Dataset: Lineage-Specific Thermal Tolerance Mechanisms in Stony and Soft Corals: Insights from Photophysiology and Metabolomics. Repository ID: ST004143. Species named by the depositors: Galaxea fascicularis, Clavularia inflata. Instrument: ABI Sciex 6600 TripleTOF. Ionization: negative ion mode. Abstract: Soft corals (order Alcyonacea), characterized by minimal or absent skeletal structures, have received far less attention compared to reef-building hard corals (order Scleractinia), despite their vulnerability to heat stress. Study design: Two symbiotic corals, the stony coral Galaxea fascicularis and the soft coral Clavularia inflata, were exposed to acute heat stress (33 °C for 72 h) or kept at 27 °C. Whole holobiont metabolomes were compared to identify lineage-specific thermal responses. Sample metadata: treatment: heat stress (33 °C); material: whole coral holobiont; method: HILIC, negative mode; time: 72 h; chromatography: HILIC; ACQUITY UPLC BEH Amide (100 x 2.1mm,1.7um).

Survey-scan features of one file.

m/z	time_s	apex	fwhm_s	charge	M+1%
824.653	106	1.1e4	7	1	63
251.051	106	1.0e4	13	-	-
527.286	106	9.4e3	9	-	-
697.329	106	8.6e3	9	1	38
683.288	106	7.0e3	11	-	-
552.340	106	5.3e3	7	-	-
221.117	106	4.8e3	8	-	-
885.638	106	4.6e3	9	-	-
906.555	106	4.1e3	11	-	-
862.616	106	3.0e3	5	-	-
928.575	106	2.1e3	7	-	-
962.586	106	2.1e3	6	-	-
585.287	107	4.1e3	15	-	-
914.651	108	2.0e4	7	1	47
755.421	108	1.2e4	11	1	41
1023.577	108	1.1e4	9	-	-
507.654	108	2.6e3	4	-	-
868.643	108	3.3e4	7	1	56
337.235	108	3.1e4	4	1	22
844.605	108	3.0e4	9	-	-
524.270	108	2.1e4	24	-	-
895.655	108	1.4e4	5	-	-
900.635	108	1.3e4	7	1	48
221.066	108	1.2e4	25	-	-
912.633	108	1.1e4	6	1	79
879.619	108	9.0e3	10	-	-
893.637	108	8.7e3	3	-	-
894.626	108	7.8e3	4	-	-
892.605	108	6.4e3	9	-	-
319.227	108	5.5e3	3	-	-
599.303	108	5.3e3	3	-	-
355.247	108	5.1e3	3	-	-
841.607	108	5.0e3	4	-	-
658.284	108	4.9e3	7	-	-
904.578	108	4.8e3	5	-	-
888.642	108	4.6e3	9	-	-
876.635	108	4.0e3	7	-	-
1044.590	108	3.6e3	12	-	-
229.196	108	2.7e3	8	-	-
553.513	108	2.6e3	7	-	-
